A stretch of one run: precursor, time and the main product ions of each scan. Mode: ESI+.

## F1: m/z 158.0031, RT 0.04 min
78.997 11
97.008 30
106.992 67
125.003 100
140.032 4
148.018 4

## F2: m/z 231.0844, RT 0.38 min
70.066 23
95.049 8
116.071 25
153.091 9
168.139 12
195.084 7
214.144 6
231.084 100

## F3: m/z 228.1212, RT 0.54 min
70.066 27
86.096 9
115.086 15
117.074 8
154.097 8
182.054 10
228.121 100

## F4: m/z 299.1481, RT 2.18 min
85.065 9
95.049 12
97.065 7
99.044 19
123.041 11
153.055 9
275.213 7
281.137 13
293.163 7
299.147 100

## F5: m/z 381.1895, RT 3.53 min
81.070 12
93.070 11
99.044 10
107.086 10
123.080 11
125.096 11
135.080 10
149.097 11
314.157 12
381.185 100

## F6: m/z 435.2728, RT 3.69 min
109.065 54
121.065 42
149.060 72
149.096 46
153.091 51
167.070 64
177.055 89
181.050 46
191.071 40
209.081 100

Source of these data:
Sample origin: Homo sapiens
Mass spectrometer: Q Exactive
Sample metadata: material: skin swab
Dataset: Pharm vs Control Skin study
